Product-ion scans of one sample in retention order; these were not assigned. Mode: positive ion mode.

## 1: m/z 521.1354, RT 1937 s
STRONG (>40%): 299.061,301.057,505.104. MEDIUM (10-40%): 204.127,300.060. WEAK (<10%): 204.043,204.139,204.212,272.071,272.248,272.781,272.854,272.896,273.014,273.051,273.818,284.079,417.031.

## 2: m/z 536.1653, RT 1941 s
STRONG (>40%): 299.061,503.106,519.137. WEAK (<10%): 273.817,281.050,322.077,415.035.

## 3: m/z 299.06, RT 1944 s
STRONG (>40%): 204.123,273.818,299.061. MEDIUM (10-40%): 204.039. WEAK (<10%): 71.033,75.890,76.951,109.985,181.779,204.207,265.895,266.114,268.960,273.728,273.912,274.002,284.078,297.338.

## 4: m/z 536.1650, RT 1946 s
STRONG (>40%): 299.061,503.106,519.137. WEAK (<10%): 273.818,281.050,322.077,415.036.

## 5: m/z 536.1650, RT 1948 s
STRONG (>40%): 299.061,503.106,519.137. MEDIUM (10-40%): 504.107,520.138. WEAK (<10%): 239.094,281.050,300.061,322.077.

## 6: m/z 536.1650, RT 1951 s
STRONG (>40%): 299.061,503.106,519.137. WEAK (<10%): 273.818,281.050,322.077,415.035.

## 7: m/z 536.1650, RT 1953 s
STRONG (>40%): 299.061,503.106,519.137. MEDIUM (10-40%): 504.107,520.138. WEAK (<10%): 281.050,300.061,322.077.

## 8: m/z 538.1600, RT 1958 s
STRONG (>40%): 504.106,520.137. MEDIUM (10-40%): 299.061,300.061,505.104,521.135. WEAK (<10%): 204.120,273.817,301.057,503.105.

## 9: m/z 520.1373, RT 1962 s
STRONG (>40%): 299.061,300.061,504.106. WEAK (<10%): 204.121,204.130,273.817,281.051,282.048,322.076,416.037,503.106.

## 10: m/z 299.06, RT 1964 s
STRONG (>40%): 204.122,273.817,299.061. MEDIUM (10-40%): 264.103,284.078. WEAK (<10%): 91.933,119.109,172.080,184.006,204.037,204.206,216.235,239.038,260.864,265.720,265.912,265.921,265.928.

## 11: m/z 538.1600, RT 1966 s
STRONG (>40%): 504.107,520.138. MEDIUM (10-40%): 299.061,300.061,505.104,521.135. WEAK (<10%): 204.122,301.057,503.106,519.137.

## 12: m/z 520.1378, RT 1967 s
STRONG (>40%): 299.061,300.061,504.107. WEAK (<10%): 204.126,273.053,273.818,281.050,282.049,284.078,322.077,416.035,503.107.

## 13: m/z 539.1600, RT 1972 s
STRONG (>40%): 505.104,521.135. MEDIUM (10-40%): 299.061,300.061,301.057,506.104,522.135. WEAK (<10%): 204.122,302.057,521.400.

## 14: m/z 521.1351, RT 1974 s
STRONG (>40%): 299.061,301.057,505.104. MEDIUM (10-40%): 204.125,273.817,300.060. WEAK (<10%): 264.103,283.046,283.262,284.077,417.033.

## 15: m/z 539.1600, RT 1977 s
STRONG (>40%): 505.104,521.135. MEDIUM (10-40%): 299.061,300.060,301.057,506.104,522.134. WEAK (<10%): 204.126,302.057,521.400.

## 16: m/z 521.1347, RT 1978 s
STRONG (>40%): 299.061,301.057,505.104. MEDIUM (10-40%): 204.125,273.817,300.060. WEAK (<10%): 204.040,204.209,283.262,284.077,322.076,417.029.

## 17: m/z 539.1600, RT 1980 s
STRONG (>40%): 505.104,521.135. MEDIUM (10-40%): 299.061,300.060,301.057,506.103,522.135. WEAK (<10%): 204.124,273.818,302.057,521.399.

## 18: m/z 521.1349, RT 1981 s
STRONG (>40%): 299.061,301.057,505.104. MEDIUM (10-40%): 204.122,273.817,300.061. WEAK (<10%): 204.038,204.206,283.262,284.077,322.077,324.075,417.030,472.258.

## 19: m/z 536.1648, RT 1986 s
STRONG (>40%): 299.061,503.106,519.137. WEAK (<10%): 204.127,273.818,281.050,322.077.

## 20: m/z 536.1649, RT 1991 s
STRONG (>40%): 299.061,503.106,519.137. WEAK (<10%): 204.125,273.818,281.050,322.077.

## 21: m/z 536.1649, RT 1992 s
STRONG (>40%): 299.061,503.106,519.137. MEDIUM (10-40%): 300.061,504.107,520.138. WEAK (<10%): 204.125,281.050,322.077.

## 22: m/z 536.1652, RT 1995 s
STRONG (>40%): 299.061,503.105,519.136. WEAK (<10%): 204.126,273.817,281.050,322.076.

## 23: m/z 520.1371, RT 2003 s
STRONG (>40%): 299.061,300.060,504.106. MEDIUM (10-40%): 204.120,273.817. WEAK (<10%): 204.035,204.205,236.963,237.106,265.846,266.002,274.884,284.076,291.297,318.246,348.862,503.104,506.541.

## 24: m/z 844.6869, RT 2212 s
STRONG (>40%): 281.246,309.278. MEDIUM (10-40%): 273.817,310.281,682.633. WEAK (<10%): 252.312,264.104,265.930,282.251,284.076,490.080,573.484,577.558,645.915,652.008,693.977,785.595,827.633.

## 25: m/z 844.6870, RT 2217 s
STRONG (>40%): 281.247,309.278. MEDIUM (10-40%): 273.817,682.630. WEAK (<10%): 252.310,264.102,282.249,284.077,310.281,448.547,497.661,512.070,529.996,645.907,646.153,649.398,827.632,842.237.

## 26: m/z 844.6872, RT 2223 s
STRONG (>40%): 281.247,309.278. MEDIUM (10-40%): 310.281,682.632. WEAK (<10%): 252.315,272.306,272.336,272.773,272.867,273.051,273.817,282.250,284.079,307.262,532.505,573.483,645.928,827.634.

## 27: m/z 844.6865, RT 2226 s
STRONG (>40%): 281.247,309.278. MEDIUM (10-40%): 273.818,310.281,682.631. WEAK (<10%): 264.104,282.249,284.077,307.264,355.777,373.156,521.070,573.483,645.911,651.998,718.610,806.112,827.635.

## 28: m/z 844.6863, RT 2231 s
STRONG (>40%): 281.246,309.278. MEDIUM (10-40%): 273.817,310.281,682.631. WEAK (<10%): 252.309,264.103,282.249,284.077,320.076,366.138,381.116,448.549,456.836,533.102,573.484,645.909,827.629.

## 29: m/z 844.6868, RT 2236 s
STRONG (>40%): 281.246,309.278. MEDIUM (10-40%): 273.817,282.249,310.281,682.632. WEAK (<10%): 264.104,284.077,307.261,311.296,325.270,448.543,573.481,645.901,759.907,785.652,827.628,834.465.

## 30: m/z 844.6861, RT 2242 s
STRONG (>40%): 281.247,309.278. MEDIUM (10-40%): 273.817,310.281,682.631. WEAK (<10%): 252.309,264.101,282.250,284.077,302.273,307.261,427.128,547.853,615.815,645.940,770.169,788.901,825.514.

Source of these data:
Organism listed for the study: Bacteria
Mass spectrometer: LTQ Orbitrap
Strain: isolate KP076
Material: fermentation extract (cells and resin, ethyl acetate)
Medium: ISP-2 broth with sea salt
Method: LTQ Orbitrap positive mode
Project: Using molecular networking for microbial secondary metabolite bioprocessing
